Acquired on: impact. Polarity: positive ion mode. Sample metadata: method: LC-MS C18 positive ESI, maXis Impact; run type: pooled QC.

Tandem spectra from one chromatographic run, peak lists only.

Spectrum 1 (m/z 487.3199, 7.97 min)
95.0884:8 105.0714:4 109.1053:13 121.1056:7 123.1212:6 133.1032:4 135.1225:4 151.0797:4 154.0643:10 161.1340:4 167.0736:4 175.1522:5 181.0916:10 191.0731:8 194.0571:4 197.0847:100 198.0852:12 203.1063:4 209.0846:4 211.1090:4 219.0986:4 221.1190:4 223.0975:7 231.1044:10 235.0977:6 237.1172:9 469.2907:6 485.3340:4

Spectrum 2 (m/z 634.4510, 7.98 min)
87.0480:45 99.0850:17 103.0424:13 108.0897:55 115.0808:19 117.0949:100 137.1102:31 157.1244:28 166.1368:16 175.1339:38 233.1773:24 375.2041:12 605.4047:26 606.4133:15 631.4636:24 632.4511:20

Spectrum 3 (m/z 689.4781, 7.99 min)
103.0457:78 115.0812:51 117.0940:48 157.1218:40 175.1381:90 449.2319:63 656.4265:62 681.3973:67 686.4307:100 686.9171:56 687.4784:79 689.4879:42

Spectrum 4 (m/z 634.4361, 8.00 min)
87.0484:33 99.0842:53 103.0447:19 108.0893:48 115.0788:21 117.0942:100 157.1252:49 175.1342:74 233.1792:31 291.2209:21 317.1598:19 375.1992:20 389.2487:25 433.2420:38 447.3057:16 491.2815:24 505.3331:18 549.3298:15 605.4097:49 605.9035:37 606.4100:19 631.4401:34

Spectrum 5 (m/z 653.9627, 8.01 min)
87.0468:55 108.0877:37 115.0789:34 117.0948:100 135.1197:38 157.1278:35 175.1350:51 186.1262:55 361.1878:35 419.2274:36 477.2669:39 535.3146:44 649.9324:37 650.4359:91 650.9520:48 651.4373:51 652.3940:56

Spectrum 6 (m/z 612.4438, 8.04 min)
87.0474:63 99.0826:46 108.0915:27 117.0922:42 131.0727:25 175.1367:72 471.3787:40 583.3956:31 609.3403:100 610.3414:68

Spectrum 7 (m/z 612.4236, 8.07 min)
81.0738:22 99.0850:23 108.0895:38 117.0944:38 175.1361:37 184.0770:38 233.1762:23 255.1582:28 279.2382:60 280.2384:27 313.2021:19 583.3968:100 583.8732:23 583.9149:26 584.3998:36 609.3425:60 610.3441:60

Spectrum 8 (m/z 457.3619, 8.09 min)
95.0888:12 161.1395:7 162.0261:11 163.1164:8 165.0951:100 177.0954:10 205.1212:7

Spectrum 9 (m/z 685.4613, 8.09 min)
117.0951:52 175.1337:78 485.3682:38 649.4360:100 649.9362:97 650.4390:62 683.4560:55

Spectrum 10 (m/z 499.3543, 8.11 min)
321.2836:13 481.3022:14 481.3352:38 482.3313:14 483.3476:15 497.3557:100

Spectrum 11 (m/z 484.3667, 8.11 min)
321.2199:4 321.2785:100 322.2832:20 481.2657:5 481.3656:30 482.3249:9 482.3726:25

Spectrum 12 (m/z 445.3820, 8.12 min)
109.0710:4 137.0998:6 161.0968:4 165.0942:100 166.0975:13 188.0742:13 191.1140:4 296.2993:5 442.3342:3 443.2949:4

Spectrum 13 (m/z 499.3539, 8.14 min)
441.2146:20 481.3283:29 496.3583:17 497.2847:53 497.3570:100

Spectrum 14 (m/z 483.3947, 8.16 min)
321.2811:23 399.3218:8 453.3682:5 465.3759:5 480.3195:9 481.2587:8 481.3674:100

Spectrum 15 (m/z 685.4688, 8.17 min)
87.0483:55 99.0844:47 103.0436:34 108.0909:46 115.0786:50 117.0958:100 118.0986:22 137.1113:28 147.0668:16 157.1258:26 163.0971:18 175.1362:84 184.0262:18 186.1280:20 215.1478:32 233.1774:34 313.2020:19 361.1863:21 389.2501:17 419.2267:22 477.2733:22 505.3420:16 535.3071:25 593.3401:25 651.3895:19 656.4354:35 656.9503:18 683.4802:24

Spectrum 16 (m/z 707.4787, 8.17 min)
87.0474:39 99.0856:66 103.0406:25 108.0904:38 115.0755:19 117.0954:100 131.0737:35 137.1115:18 147.0704:22 157.1255:53 166.1318:25 175.1370:64 184.0755:49 233.1751:45 313.1955:21 347.1645:27 389.2493:20 405.2144:16 429.2935:21 447.2991:40 463.2518:24 678.4478:20 678.9611:31 695.4334:24 704.4481:22 705.3976:17 705.4481:21

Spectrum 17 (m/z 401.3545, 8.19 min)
81.0750:6 95.0892:9 97.0685:63 107.0895:5 109.0688:100 109.1052:11 110.0729:11 121.1047:9 123.0840:19 133.1046:8 135.1199:9 145.1050:7 147.1206:10 149.1359:9 159.1192:7 161.1363:10 163.1153:10 173.1358:6 175.1513:6 177.1299:8 177.1679:5 187.1510:5 253.1975:5 271.2077:6 299.2398:20 365.3227:8 383.3342:28 384.3341:7

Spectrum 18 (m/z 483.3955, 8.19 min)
187.0403:13 321.2777:55 322.2820:11 453.3710:20 454.3769:7 481.2605:10 481.3665:100

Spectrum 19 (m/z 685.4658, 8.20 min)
87.0485:38 103.0436:36 115.0778:37 117.0933:100 131.0740:31 147.0693:24 157.1244:24 163.0994:32 175.1354:66 184.0313:24 233.1748:40 234.1782:30 313.2008:24 361.1828:35 374.1083:23 389.2518:27 433.2422:24 477.2675:32 483.3828:26 535.3137:37 593.3566:28 594.3506:25 656.4525:26

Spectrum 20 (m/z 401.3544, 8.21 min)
81.0744:6 95.0894:8 97.0687:65 107.0894:5 109.0686:100 109.1051:7 110.0721:8 119.0890:5 121.1051:9 123.0839:16 123.1206:5 133.1047:7 135.1202:8 145.1045:6 147.1205:7 149.1357:7 159.1201:6 161.1359:8 163.1150:5 173.1349:6 175.1515:7 177.1308:9 213.1668:5 271.2075:5 299.2384:13 365.3221:8 383.3329:21 384.3362:7

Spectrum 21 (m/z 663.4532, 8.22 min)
87.0492:31 99.0853:23 103.0426:34 108.0886:24 117.0943:100 133.0910:19 157.1258:31 175.1378:25 233.1777:38 331.2111:15 375.2054:19 491.2866:30 549.3223:20 607.3624:23 634.4246:51 634.9362:33 635.4445:21 661.4535:39

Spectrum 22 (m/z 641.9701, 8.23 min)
59.0544:32 87.0490:78 99.0854:25 108.0882:24 117.0546:26 117.0945:100 131.0714:24 132.1071:29 157.1249:48 175.1351:37 233.1762:32 448.2607:30 542.2589:38 581.3863:37 582.0508:30 612.4160:38

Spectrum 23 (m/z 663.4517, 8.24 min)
87.0512:59 99.0851:100 103.0404:65 117.0956:78 133.0912:43 157.1241:49 175.1380:47 375.2036:73 447.2865:51 521.3229:45 634.4382:83 634.9285:47 660.0775:43 660.2104:54 660.4293:73 660.7717:76 661.4247:56 661.4673:69

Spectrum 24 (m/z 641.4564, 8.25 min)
99.0858:37 103.0404:39 108.0895:82 117.0955:100 157.1273:54 175.1339:76 186.1328:43 233.1772:59 331.1719:53 331.2120:45 542.2496:52 581.7141:52 612.4128:56 612.9139:76

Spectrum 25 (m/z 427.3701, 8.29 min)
69.0749:4 93.0716:4 107.0897:6 137.1011:6 149.0993:9 149.1399:4 163.1146:11 165.0941:100 166.0984:6 177.0936:11 189.0949:5 191.1091:15 201.1307:5 203.1074:9 205.1250:11 219.1376:4

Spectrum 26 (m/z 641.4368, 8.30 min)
99.0855:26 175.1371:34 233.1765:25 314.2029:13 337.0245:34 389.2214:23 393.0930:12 447.2546:15 485.3637:18 526.1846:25 581.2437:23 582.2495:100 583.2545:35 612.4109:39 612.9185:30 621.3916:11 638.3071:27 639.3129:13

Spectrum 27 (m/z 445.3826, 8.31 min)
81.0751:5 83.0896:7 95.0877:5 107.0905:6 123.1214:6 137.1015:6 149.0995:24 163.1161:11 165.0599:4 165.0938:100 166.0994:13 173.1361:4 175.1162:8 177.0937:16 179.1097:7 189.0975:6 189.1354:6 191.1093:9 203.1090:12 204.1136:4 205.1242:20 217.1264:7 219.1418:7 231.1411:9 245.1550:5 427.3573:13 428.3590:8 443.3347:9

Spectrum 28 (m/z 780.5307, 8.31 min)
59.0564:19 89.0619:20 101.0978:17 103.0426:20 108.0913:32 117.0954:88 118.0961:17 131.0751:22 133.0886:23 157.1249:35 175.1365:100 177.1174:17 186.1276:34 233.1792:39 389.2565:20 390.2635:18 447.2862:31 485.3658:23 487.3259:18 563.3804:24 693.9890:18 725.4373:21

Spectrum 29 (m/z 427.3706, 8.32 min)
97.1054:3 109.1072:3 121.1063:3 135.0833:6 135.1205:4 137.0999:6 149.0991:14 159.1216:4 163.1161:9 165.0945:100 166.0972:11 175.1158:6 177.0944:14 189.0953:5 189.1278:3 191.1104:12 201.1305:4 203.1109:13 203.1436:4 204.1139:3 205.1236:16 206.1297:4 219.1441:5 231.1403:5

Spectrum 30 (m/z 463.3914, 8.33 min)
81.0751:4 97.1053:5 111.1206:3 139.0783:3 149.1001:11 163.1158:11 165.0939:100 166.0981:12 175.1147:4 177.0939:10 189.0919:3 189.1295:4 191.1112:10 201.1305:5 203.1086:12 203.1442:3 205.1261:20 206.1288:3 217.1237:6 219.1401:9 231.1416:7 233.1579:3 275.2027:4 399.3268:4 427.3590:20 428.3630:7

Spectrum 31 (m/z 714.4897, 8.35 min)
87.0482:31 99.0849:31 103.0419:21 108.0907:63 115.0789:34 117.0950:100 137.1113:26 147.0730:19 157.1263:34 163.0989:13 175.1374:73 186.1303:19 215.1451:13 233.1792:36 306.2820:65 307.2859:21 313.1978:14 331.2105:19 361.1841:23 419.2270:23 447.2969:14 477.2685:13 487.3279:14 535.3082:29 651.3889:13 685.4507:17 685.9669:20 709.4286:18

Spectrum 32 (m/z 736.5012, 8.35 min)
87.0471:23 99.0856:17 103.0404:15 108.0913:55 117.0954:64 118.0982:16 133.0898:23 137.1092:26 157.1257:28 175.1364:100 186.1267:23 233.1761:35 255.1631:20 331.2172:19 351.2263:23 380.2504:15 389.2585:42 409.2781:18 429.2765:24 438.2908:34 447.2909:38 448.2986:20 467.3101:20 496.3365:30 505.3464:24 563.3859:24 637.3874:16 707.4893:28

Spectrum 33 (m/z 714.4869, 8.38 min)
59.0570:16 87.0492:61 89.0639:16 99.0861:30 103.0432:26 108.0905:47 115.0799:22 117.0944:100 131.0737:32 137.1109:17 157.1266:34 163.1032:21 175.1374:91 233.1786:53 306.2814:86 361.1866:17 362.1850:16 389.2500:21 419.2286:21 447.3000:25 477.2711:25 478.2718:17 505.3325:24 593.3494:21 651.3854:25 685.4720:42 685.9608:23 709.4333:37

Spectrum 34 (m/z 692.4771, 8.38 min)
87.0487:43 99.0839:19 108.0908:100 115.0790:26 117.0946:63 137.1105:42 157.1260:30 175.1357:30 176.1409:15 177.1215:19 205.1101:14 233.1755:28 291.2212:17 309.2292:14 331.2155:22 375.2015:28 389.2503:17 433.2444:28 447.2869:15 491.2789:27 607.3622:15 635.0911:19 663.4630:23 663.9514:19 689.4392:22 689.7556:16

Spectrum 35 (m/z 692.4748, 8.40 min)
87.0461:29 97.0680:22 99.0851:43 103.0434:34 108.0901:57 115.0805:41 117.0945:84 157.1266:28 159.1387:20 175.1361:100 186.1280:23 233.1760:41 331.2110:28 371.2413:33 375.1951:25 389.2495:25 433.2494:41 485.3660:26 491.2893:33 492.2987:18 505.3402:36 549.3242:32 607.3663:20 663.4461:26 663.9528:33 689.4408:26 689.4998:22

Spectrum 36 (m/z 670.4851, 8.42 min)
87.0481:65 99.0867:27 103.0419:21 108.0892:55 117.0950:100 137.1127:27 157.1261:27 175.1353:65 233.1782:50 291.2238:23 615.7413:22 641.4292:23 667.4915:46

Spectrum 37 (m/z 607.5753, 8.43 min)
95.0900:7 109.1049:9 111.1204:5 121.1047:6 123.1209:9 135.1207:11 137.1362:7 149.1353:13 163.1518:12 175.1501:8 177.1661:7 179.1822:8 189.1664:15 191.1826:6 203.1831:15 205.1980:11 215.1826:8 217.1971:8 229.1963:5 243.2137:10 257.2291:11 259.2430:6 273.2610:6 285.2601:15 287.2739:6 369.3532:100 370.3562:33 371.3626:5

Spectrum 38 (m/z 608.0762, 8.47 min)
95.0896:7 109.1039:14 111.1217:10 117.0941:7 121.1036:8 123.1205:14 131.0715:8 133.1061:9 135.1211:16 149.1342:10 175.1413:12 179.1808:9 189.1672:14 191.1806:8 203.1831:18 205.1985:13 217.1984:13 229.1966:7 233.2243:7 243.2095:17 257.2280:15 259.2435:11 285.2585:18 369.3536:100 370.3591:31 505.3318:7 606.0491:8 606.3934:18

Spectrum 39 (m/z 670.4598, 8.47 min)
117.0605:38 117.0956:100 132.1056:74 157.1058:38 157.1262:54 175.1351:97 233.1783:43 313.1958:36 371.2453:42 389.2190:88 389.2523:46 447.2732:77 505.3136:57 563.3386:75 625.3877:36 641.4365:99 641.9366:88 651.4351:36 668.3930:44

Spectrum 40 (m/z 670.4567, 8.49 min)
81.0341:24 117.0942:100 133.0884:29 175.1347:43 186.1237:23 233.1782:27 313.2002:24 389.2544:38 447.2585:32 610.0796:47 610.4094:37 610.7406:32 641.4341:73 641.9418:60 642.4396:34 650.4142:23

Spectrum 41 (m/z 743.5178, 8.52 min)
87.0497:30 99.0842:43 103.0419:38 108.0900:100 115.0797:56 117.0955:93 137.1101:44 147.0712:21 157.1072:22 157.1230:34 159.1416:26 166.1302:17 175.1358:99 176.1432:21 177.1144:16 186.1291:22 215.1499:21 233.1770:41 303.1454:17 313.2013:20 331.2162:16 389.2522:26 419.2249:23 445.2833:17 505.3346:19 535.2999:21 593.3488:22 621.4126:23

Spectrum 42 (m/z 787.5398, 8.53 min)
87.0485:43 99.0854:39 103.0441:15 108.0893:32 115.0802:20 117.0945:100 131.0749:15 157.1239:42 166.1284:15 175.1368:66 177.1211:16 215.1450:17 233.1769:50 283.1758:18 291.2210:26 313.2033:15 389.2526:28 404.1536:15 429.2804:20 447.3005:35 449.2345:17 453.2983:17 482.3196:15 505.3364:17 563.3806:15 653.4094:19 681.4160:19 785.9756:16

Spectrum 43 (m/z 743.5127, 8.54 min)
87.0488:38 99.0844:48 103.0437:41 108.0892:61 115.0808:37 117.0950:100 133.0890:20 137.1097:28 157.1088:31 157.1282:53 175.1360:59 186.1252:20 205.1131:15 233.1749:35 308.2966:28 313.1993:18 331.2126:30 361.1819:20 389.2556:33 447.2924:30 477.2709:22 535.3023:17 564.3822:20 593.3519:23 621.4166:16 709.4411:28 737.5086:18 741.4431:16

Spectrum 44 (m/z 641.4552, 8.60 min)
87.0463:29 117.0941:80 133.0898:32 175.1349:67 177.1163:27 233.1807:41 313.2016:35 389.2491:75 447.2955:100 505.3371:52 542.2491:42 545.3708:28 563.3784:40 564.3798:32 621.4115:52 639.0513:37 639.3957:28

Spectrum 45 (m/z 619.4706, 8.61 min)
87.0495:30 99.0836:20 108.0907:18 115.0784:10 117.0941:39 133.0893:11 157.1257:18 175.1351:24 177.1200:8 233.1779:13 291.9443:7 351.9620:9 389.2545:10 393.9688:17 415.9771:8 447.2924:10 455.9901:23 475.9929:26 477.9865:43 525.2880:9 539.9608:12 540.0064:100 541.0057:9 558.0139:41 596.0443:8 616.0525:9 617.4223:15 617.4732:12

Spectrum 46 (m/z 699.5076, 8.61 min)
87.0488:82 99.0865:35 103.0420:40 108.0875:36 115.0812:55 117.0937:77 133.0918:53 157.1233:47 175.1355:98 177.1178:62 233.1763:43 306.2769:36 639.4198:58 696.4230:32 697.0833:100 697.4311:75 697.7563:72

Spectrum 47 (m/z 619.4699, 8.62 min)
79.0704:9 87.0487:12 99.0832:12 108.0887:8 115.0785:7 117.0943:34 157.1264:9 166.1343:8 175.1362:19 233.1750:8 287.9438:6 289.9475:6 331.9538:7 353.9574:5 393.9706:13 415.9711:9 455.9905:13 475.9923:18 477.9901:24 479.0004:6 525.2844:7 540.0073:100 541.0063:10 558.0186:25 597.3535:7 617.4347:15

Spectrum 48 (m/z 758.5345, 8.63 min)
81.0370:46 115.0808:66 117.0958:100 133.0874:31 157.1266:32 175.1366:89 233.1784:47 313.1999:46 389.2511:38 447.2948:56 461.2718:48 619.3995:32 681.4359:31 698.7910:31 699.1232:31 699.4552:55 703.1282:33 739.4799:45

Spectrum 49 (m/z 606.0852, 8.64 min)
99.0846:36 117.0968:69 133.0887:61 157.1271:47 175.1381:100 389.2467:43 447.2982:46 481.2632:37 498.2811:32 563.3792:40 597.3365:46 603.4076:95 603.7101:43 604.0381:36 604.4056:64

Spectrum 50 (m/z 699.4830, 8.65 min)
99.0855:43 117.0579:21 117.0945:100 133.0898:24 144.0836:36 175.1366:73 186.1289:25 233.1733:29 313.1964:24 331.1750:34 331.2128:35 389.2194:43 419.2599:33 447.2531:30 477.3043:27 505.3001:38 505.3349:26 535.3582:25 563.3662:38 621.4205:28 644.7569:21 651.4172:21 670.4571:85 670.9601:46 671.4630:36 697.0941:43 697.4229:74 697.7541:24

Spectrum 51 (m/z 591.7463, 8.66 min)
87.0475:32 99.0858:100 117.0955:55 133.0896:57 175.1366:88 233.1745:31 279.2350:34 331.2112:40 389.2534:57 390.2616:37 437.2436:46 447.2924:81 495.2787:41 505.3407:65 553.3275:32 554.3459:33 588.6964:45 589.3934:33 589.7109:31 590.0178:31
